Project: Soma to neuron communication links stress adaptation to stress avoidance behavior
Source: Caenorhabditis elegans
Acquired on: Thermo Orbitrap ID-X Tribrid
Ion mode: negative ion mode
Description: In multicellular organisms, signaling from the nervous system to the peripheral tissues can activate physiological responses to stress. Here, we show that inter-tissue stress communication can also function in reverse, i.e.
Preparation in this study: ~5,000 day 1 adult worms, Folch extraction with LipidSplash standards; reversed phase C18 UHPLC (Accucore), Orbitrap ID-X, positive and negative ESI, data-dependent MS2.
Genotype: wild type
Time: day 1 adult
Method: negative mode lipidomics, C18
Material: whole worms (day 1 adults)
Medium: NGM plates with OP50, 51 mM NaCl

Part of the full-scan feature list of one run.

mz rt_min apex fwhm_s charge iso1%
265.148 0.65 3.9e5 7 - -
433.117 0.65 3.4e5 6 1 22
282.084 0.65 3.2e5 9 - -
473.283 0.65 2.2e5 6 1 43
314.080 0.65 1.8e5 7 - -
460.136 0.65 9.0e4 7 - -
453.107 0.65 8.1e4 6 - -
267.074 0.65 6.9e4 7 - -
265.108 0.65 5.7e4 12 - -
474.262 0.65 5.5e4 6 - -
353.013 0.67 4.2e5 6 - -
382.129 0.67 3.5e5 7 - -
427.032 0.67 2.4e5 6 - -
274.039 0.67 2.0e5 7 - -
355.010 0.67 1.9e5 6 - -
269.043 0.67 1.9e5 7 - -
332.059 0.67 1.3e5 9 - -
369.125 0.67 1.2e5 7 - -
263.069 0.67 1.0e5 6 - -
293.080 0.67 9.4e4 9 - -
333.111 0.67 9.0e4 6 - -
278.995 0.67 9.0e4 4 - -
429.029 0.67 8.2e4 6 - -
307.095 0.67 7.3e4 7 - -
313.140 0.67 6.0e4 10 - -
349.106 0.67 5.9e4 7 - -
323.090 0.67 5.5e4 10 - -
375.130 0.67 5.4e4 12 - -
277.085 0.67 5.4e4 6 - -
259.074 0.67 5.3e4 6 - -
425.158 0.67 5.2e4 8 - -
449.174 0.70 5.3e5 6 - -
397.157 0.70 3.4e5 7 - -
313.099 0.70 1.5e5 7 - -
451.171 0.70 1.3e5 6 - -
275.069 0.70 9.2e4 7 - -
351.121 0.70 7.1e4 8 - -
353.137 0.70 7.0e4 8 - -
423.179 0.70 5.7e4 14 - -
409.163 0.70 5.6e4 11 - -
407.147 0.70 5.4e4 7 - -
295.095 0.70 5.4e4 10 - -
393.168 0.70 5.4e4 7 - -
277.108 0.72 7.6e4 12 - -
473.239 0.72 6.9e4 11 - -
451.211 0.72 5.3e4 15 - -
296.082 0.75 4.4e5 10 - -
356.103 0.75 2.7e5 12 - -
303.085 0.75 1.8e5 8 - -
295.119 0.75 1.2e5 11 - -
379.153 0.75 6.7e4 9 - -
351.203 0.77 4.5e5 8 1 23
333.149 0.77 4.0e5 6 - -
338.124 0.77 3.4e5 8 - -
297.134 0.77 2.4e5 9 - -
278.103 0.77 2.2e5 6 - -
414.213 0.77 2.2e5 8 - -
256.155 0.77 1.6e5 8 - -
477.151 0.77 1.4e5 15 - -
307.011 0.77 8.7e4 9 - -
314.234 0.77 8.1e4 14 - -
485.193 0.80 4.6e5 8 1 33
346.195 0.80 1.3e5 6 - -
347.164 0.80 1.3e5 8 - -
602.392 0.80 1.0e5 8 - -
282.171 0.80 1.0e5 5 - -
568.408 0.80 6.8e4 8 - -
611.414 0.80 6.3e4 9 - -
319.155 0.80 6.1e4 17 - -
631.382 0.80 5.3e4 8 - -
625.429 0.82 1.2e5 9 - -
421.201 0.82 1.2e5 6 - -
616.408 0.82 1.1e5 6 - -
377.255 0.82 1.1e5 15 - -
659.413 0.82 1.0e5 9 - -
339.145 0.82 1.0e5 21 - -
397.140 0.82 1.0e5 8 - -
639.445 0.82 8.9e4 11 - -
293.140 0.82 6.3e4 23 - -
271.191 0.85 4.1e5 8 1 23
397.157 0.85 3.9e5 8 1 26
263.129 0.85 3.3e5 12 1 14
331.213 0.85 3.0e5 9 1 19
253.144 0.85 2.9e5 21 - -
279.124 0.85 2.8e5 14 - -
256.192 0.85 2.6e5 14 1 14
274.181 0.85 2.2e5 8 - -
673.429 0.85 1.4e5 9 - -
281.140 0.85 1.3e5 24 - -
259.087 0.85 1.2e5 8 - -
521.163 0.85 1.2e5 6 - -
251.129 0.85 1.0e5 20 - -
543.198 0.85 9.7e4 6 - -
302.985 0.85 9.6e4 12 - -
413.254 0.85 8.4e4 23 - -
365.197 0.85 8.3e4 26 - -
305.197 0.85 6.9e4 14 - -
340.213 0.85 6.7e4 9 - -
251.078 0.87 2.0e5 8 - -
255.160 0.87 1.9e5 30 - -
288.197 0.87 1.5e5 6 - -
267.160 0.87 1.4e5 21 - -
261.113 0.87 1.2e5 24 - -
257.176 0.87 1.1e5 20 - -
295.155 0.87 9.2e4 30 - -
353.197 0.87 8.0e4 17 - -
506.252 0.87 7.9e4 8 - -
380.033 0.87 7.2e4 6 - -
420.166 0.87 6.6e4 8 - -
265.144 0.87 6.5e4 15 - -
349.202 0.90 1.2e5 32 - -
297.171 0.90 1.1e5 32 - -
285.029 0.90 1.1e5 6 - -
261.103 0.90 8.9e4 6 - -
826.543 0.92 1.8e5 11 1 64
347.057 0.92 1.5e5 8 - -
374.076 0.92 1.4e5 15 - -
317.001 0.92 1.3e5 8 - -
351.217 0.92 1.1e5 32 - -
281.176 0.92 1.0e5 34 - -
371.102 0.92 9.0e4 6 - -
383.207 0.92 7.4e4 21 - -
427.197 0.92 5.3e4 18 - -
311.081 0.95 2.3e5 8 - -
457.139 0.95 9.9e4 12 - -
359.244 0.95 7.8e4 17 - -
316.213 0.95 7.3e4 14 - -
250.156 0.95 7.2e4 9 - -
349.054 0.95 6.2e4 6 - -
284.974 0.95 6.1e4 20 - -
282.207 0.95 5.9e4 9 - -
309.134 0.95 5.5e4 25 - -
309.171 0.97 4.4e5 15 1 19
377.003 0.97 3.7e5 12 1 20
323.186 0.97 9.9e4 17 - -
391.074 0.97 5.4e4 6 - -
375.042 1.00 4.8e5 15 1 16
465.235 1.00 2.7e5 12 1 27
325.166 1.00 1.3e5 29 - -
454.051 1.00 1.0e5 9 - -
318.229 1.00 7.9e4 5 - -
277.144 1.02 3.9e5 8 1 20
297.047 1.02 1.5e5 11 - -
297.207 1.02 1.1e5 27 - -
445.187 1.02 8.8e4 6 - -
439.999 1.02 8.1e4 8 - -
265.093 1.02 7.5e4 6 - -
360.174 1.02 5.3e4 11 - -
317.139 1.05 3.9e5 6 - -
427.055 1.05 1.7e5 21 - -
344.244 1.05 1.5e5 9 - -
273.171 1.05 1.2e5 29 - -
369.228 1.05 1.1e5 20 - -
397.259 1.05 8.6e4 27 - -
367.212 1.05 8.0e4 29 - -
263.065 1.07 3.9e5 9 1 16
251.165 1.07 1.5e5 20 - -
445.208 1.07 1.4e5 17 - -
534.228 1.07 1.3e5 11 - -
491.249 1.07 1.2e5 20 - -
353.233 1.07 1.1e5 20 - -
413.291 1.07 1.1e5 21 - -
373.223 1.07 1.1e5 29 - -
410.221 1.07 1.1e5 6 - -
447.260 1.07 8.2e4 24 - -
287.223 1.07 8.0e4 18 - -
543.223 1.07 7.8e4 6 - -
422.231 1.10 4.5e5 8 - -
297.107 1.10 3.7e5 9 - -
294.069 1.10 3.5e5 9 - -
253.181 1.10 1.9e5 17 - -
419.192 1.10 1.7e5 158 - -
295.191 1.10 1.4e5 24 - -
476.192 1.10 1.3e5 12 - -
508.031 1.10 1.2e5 18 - -
339.074 1.10 1.2e5 9 - -
355.285 1.10 1.2e5 15 - -
387.275 1.10 1.1e5 29 - -
316.148 1.10 1.0e5 23 - -
499.266 1.10 1.0e5 15 - -
419.265 1.10 9.9e4 15 - -
509.028 1.10 9.5e4 14 - -
477.306 1.10 9.1e4 12 - -
339.181 1.10 9.0e4 35 - -
537.255 1.10 8.4e4 9 - -
385.117 1.10 8.0e4 12 - -
357.013 1.10 7.2e4 14 - -
385.063 1.10 6.8e4 9 - -
549.255 1.10 6.8e4 11 - -
367.249 1.10 6.7e4 31 - -
591.302 1.10 6.6e4 6 - -
301.217 1.10 6.3e4 14 - -
528.230 1.10 6.1e4 17 - -
411.202 1.10 5.8e4 48 - -
437.240 1.13 3.4e5 12 - -
450.262 1.13 2.4e5 15 - -
410.231 1.13 2.2e5 6 1 29
405.213 1.13 1.8e5 12 - -
508.268 1.13 1.7e5 9 - -
376.188 1.13 1.7e5 8 - -
